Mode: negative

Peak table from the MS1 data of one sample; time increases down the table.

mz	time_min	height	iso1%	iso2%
178.983	5.83	1.1e1	-	-
112.988	5.83	8.1e0	-	-
134.990	5.84	1.3e1	-	-
567.355	5.84	1.1e1	-	-
145.930	5.85	1.1e1	-	-
789.287	5.85	1.0e1	-	-
523.343	5.86	2.9e1	-	-
162.988	5.86	2.2e1	-	-
183.018	5.87	1.3e1	-	-
133.014	5.88	9.1e0	-	-
217.868	5.89	7.1e0	-	-
100.935	5.90	1.5e1	-	-
565.380	5.90	1.0e1	-	-
573.292	5.90	6.1e0	-	-
587.150	5.93	1.4e1	-	-
491.124	5.94	3.5e1	-	-
206.979	5.94	2.7e1	-	-
173.873	5.94	1.6e1	-	-
134.992	5.94	1.3e1	-	-
517.138	5.94	1.2e1	-	-
430.124	5.95	7.0e1	-	-
146.939	5.96	2.0e1	-	-
521.333	5.99	5.0e1	-	-
571.256	5.99	2.0e1	-	-
101.944	5.99	9.5e0	-	-
144.928	6.00	7.1e0	-	-
134.986	6.00	1.1e1	-	-
601.313	6.00	8.1e0	-	-
631.254	6.00	8.1e0	-	-
1647.397	6.00	8.1e0	-	-
223.067	6.01	2.1e1	-	-
577.042	6.02	2.9e1	-	-
959.284	6.02	2.0e1	-	-
206.973	6.02	1.7e1	-	-
487.133	6.03	5.2e1	-	-
371.123	6.03	5.2e1	-	-
587.045	6.03	2.2e1	-	-
546.086	6.03	2.2e1	-	-
591.024	6.04	6.4e1	35	-
495.119	6.04	4.8e1	-	-
691.953	6.04	1.5e1	-	-
183.018	6.04	1.4e1	-	-
560.089	6.04	5.1e0	-	-
117.932	6.05	1.8e1	-	-
221.125	6.05	1.4e1	-	-
678.142	6.05	1.1e1	-	-
851.336	6.05	6.1e0	-	-
806.326	6.06	1.2e1	-	-
541.035	6.06	1.1e1	-	-
620.341	6.06	8.1e0	-	-
354.113	6.07	2.0e1	-	-
753.221	6.07	7.1e0	-	-
133.014	6.08	9.1e0	-	-
765.395	6.09	1.9e1	-	-
218.870	6.10	1.1e1	-	-
112.989	6.11	1.2e1	-	-
619.332	6.12	2.3e1	-	-
115.921	6.13	2.1e1	-	-
431.129	6.13	9.1e0	-	-
519.320	6.16	6.1e1	25	-
146.942	6.16	1.6e1	-	-
661.261	6.16	1.2e1	-	-
183.018	6.17	1.5e1	-	-
134.992	6.17	1.2e1	-	-
572.245	6.17	1.2e1	-	-
118.941	6.18	8.1e0	-	-
789.272	6.19	3.6e1	-	-
144.931	6.19	1.3e1	-	-
533.292	6.20	1.0e1	-	-
603.324	6.20	9.1e0	-	-
690.100	6.21	3.3e1	-	-
691.098	6.22	3.9e1	-	-
822.347	6.22	1.8e1	-	-
173.875	6.22	9.0e0	-	-
174.881	6.22	1.0e1	-	-
190.881	6.22	6.1e0	-	-
593.181	6.23	5.9e1	-	-
117.933	6.23	1.7e1	-	-
114.940	6.23	9.1e0	-	-
352.856	6.23	7.1e0	-	-
693.103	6.24	1.5e1	-	-
689.114	6.24	9.5e0	-	-
146.942	6.25	2.4e1	-	-
206.976	6.26	2.7e1	-	-
677.134	6.26	2.3e1	-	-
679.121	6.26	1.2e1	-	-
603.335	6.26	7.1e0	-	-
521.341	6.27	2.2e1	-	-
744.256	6.27	6.1e0	-	-
262.872	6.28	7.1e0	-	-
837.366	6.30	6.1e0	-	-
183.019	6.31	1.8e1	-	-
165.903	6.32	6.1e0	-	-
125.935	6.32	5.1e0	-	-
146.942	6.33	2.1e1	-	-
640.128	6.33	3.1e1	-	-
677.147	6.33	2.1e1	-	-
218.870	6.33	1.2e1	-	-
112.990	6.33	9.1e0	-	-
469.176	6.34	2.6e1	-	-
561.319	6.34	1.6e1	-	-
118.996	6.34	9.8e0	-	-
804.313	6.34	8.1e0	-	-
610.064	6.35	1.8e1	-	-
101.939	6.35	8.2e0	-	-
352.860	6.35	7.1e0	-	-
162.985	6.36	1.6e1	-	-
179.109	6.37	4.8e1	-	-
103.924	6.37	1.6e1	-	-
712.057	6.37	1.6e1	-	-
179.113	6.38	4.4e1	-	-
559.314	6.38	6.1e0	-	-
115.924	6.38	3.0e1	-	-
612.119	6.38	2.7e1	-	-
595.121	6.38	2.5e1	-	-
621.356	6.38	7.1e0	-	-
499.220	6.38	6.1e0	-	-
640.116	6.39	6.7e1	-	-
641.119	6.39	5.1e1	46	-
134.990	6.39	1.4e1	-	-
174.879	6.39	1.1e1	-	-
262.862	6.39	7.1e0	-	-
783.235	6.40	1.5e1	-	-
618.288	6.40	1.1e1	-	-
619.314	6.41	8.9e0	-	-
519.323	6.42	3.0e1	-	-
118.945	6.42	8.1e0	-	-
125.933	6.42	7.1e0	-	-
605.355	6.43	3.0e1	-	-
178.983	6.44	1.0e1	-	-
606.353	6.45	9.2e0	-	-
112.985	6.46	7.5e0	-	-
352.857	6.46	5.8e0	-	-
612.114	6.48	1.0e1	-	-
761.288	6.48	8.1e0	-	-
102.952	6.49	3.8e1	-	-
103.920	6.49	1.6e1	-	-
145.934	6.49	1.5e1	-	-
217.867	6.50	1.1e1	-	-
187.853	6.50	1.1e1	-	-
118.997	6.50	7.1e0	-	-
469.765	6.50	5.6e0	-	-
115.926	6.51	3.4e1	-	-
206.976	6.51	2.6e1	-	-
125.877	6.51	7.1e0	-	-
731.058	6.51	6.1e0	-	-
851.315	6.51	6.1e0	-	-
114.938	6.52	1.2e1	-	-
160.906	6.52	6.1e0	-	-
675.262	6.52	6.1e0	-	-
575.310	6.53	2.5e1	-	-
146.939	6.53	2.0e1	-	-
174.882	6.53	1.2e1	-	-
678.132	6.53	1.0e1	-	-
576.301	6.53	7.5e0	-	-
173.878	6.55	1.9e1	-	-
144.928	6.56	9.5e0	-	-
103.925	6.57	1.4e1	-	-
585.307	6.58	9.1e0	-	-
178.850	6.58	6.1e0	-	-
677.146	6.59	1.4e1	-	-
603.338	6.60	3.4e1	-	-
206.982	6.60	2.6e1	-	-
471.198	6.60	1.9e1	-	-
752.427	6.60	7.4e0	-	-
521.337	6.61	7.1e0	-	-
529.304	6.61	5.5e0	-	-
112.984	6.61	5.1e0	-	-
561.329	6.62	2.2e1	-	-
134.990	6.63	1.7e1	-	-
117.928	6.63	1.6e1	-	-
605.360	6.66	2.1e1	-	-
501.300	6.66	7.1e0	-	-
145.933	6.66	2.0e1	-	-
190.938	6.67	8.2e0	-	-
134.901	6.67	5.1e0	-	-
183.018	6.68	1.6e1	-	-
444.139	6.70	5.2e1	-	-
605.350	6.70	1.4e1	-	-
125.930	6.70	8.1e0	-	-
229.019	6.71	6.1e0	-	-
162.900	6.71	6.1e0	-	-
100.937	6.72	2.0e1	-	-
134.990	6.72	1.3e1	-	-
534.074	6.73	2.6e1	-	-
103.922	6.73	1.8e1	-	-
206.980	6.74	2.0e1	-	-
604.347	6.75	1.2e1	-	-
262.861	6.75	1.2e1	-	-
151.923	6.75	9.1e0	-	-
118.996	6.76	1.0e1	-	-
603.334	6.77	3.0e1	-	-
144.923	6.78	1.3e1	-	-
125.872	6.82	7.1e0	-	-
445.152	6.82	9.1e0	-	-
127.941	6.83	7.1e0	-	-
117.933	6.85	1.7e1	-	-
174.881	6.86	1.7e1	-	-
134.900	6.86	9.3e0	-	-
125.880	6.86	7.1e0	-	-
